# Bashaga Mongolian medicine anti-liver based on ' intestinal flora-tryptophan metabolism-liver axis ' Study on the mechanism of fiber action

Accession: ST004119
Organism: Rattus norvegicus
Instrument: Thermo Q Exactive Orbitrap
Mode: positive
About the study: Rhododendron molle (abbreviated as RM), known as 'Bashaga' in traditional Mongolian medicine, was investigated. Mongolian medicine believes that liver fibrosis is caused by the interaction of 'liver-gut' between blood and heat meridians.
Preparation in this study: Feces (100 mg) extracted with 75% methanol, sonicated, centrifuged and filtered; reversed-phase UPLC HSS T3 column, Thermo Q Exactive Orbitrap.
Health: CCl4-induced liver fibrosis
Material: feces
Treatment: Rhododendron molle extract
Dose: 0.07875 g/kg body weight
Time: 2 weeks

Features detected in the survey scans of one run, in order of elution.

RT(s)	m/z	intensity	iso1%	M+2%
672	532.4094	9.5e5	-	-
672	163.1482	5.9e5	-	-
672	429.2614	5.6e5	-	-
672	414.3036	4.7e5	-	-
672	171.1381	4.4e5	-	-
672	601.3695	3.4e5	-	-
672	137.1325	2.9e5	-	-
674	455.3464	1.5e6	23	-
674	593.4017	1.2e6	33	-
674	575.4666	1.2e6	42	-
674	384.3837	9.9e5	-	-
674	435.8102	9.9e5	-	-
674	638.4308	6.7e5	-	-
674	590.5984	5.2e5	-	-
674	533.8299	2.8e5	-	-
676	443.3886	1.7e6	29	-
676	421.3100	1.2e6	-	-
676	415.3570	7.6e5	-	-
676	427.3935	6.2e5	-	-
676	331.2631	5.8e5	-	-
676	417.2975	5.0e5	-	-
676	587.3816	4.6e5	-	-
676	463.3549	4.4e5	-	-
676	210.9979	2.9e5	-	-
676	185.9889	2.1e5	-	-
678	110.5221	9.2e5	-	-
678	326.3052	4.7e5	-	-
678	584.4222	3.8e5	-	-
678	199.1806	3.6e5	-	-
680	549.3762	1.8e6	32	-
680	431.3521	1.2e6	-	-
680	500.3945	1.1e6	22	-
680	505.3501	1.0e6	-	-
680	461.3242	7.9e5	-	-
680	533.3271	5.5e5	-	-
680	460.4148	5.1e5	-	-
680	307.2632	4.2e5	-	-
682	377.2292	1.9e6	-	-
682	399.2111	1.9e6	-	-
682	703.4754	1.8e6	49	-
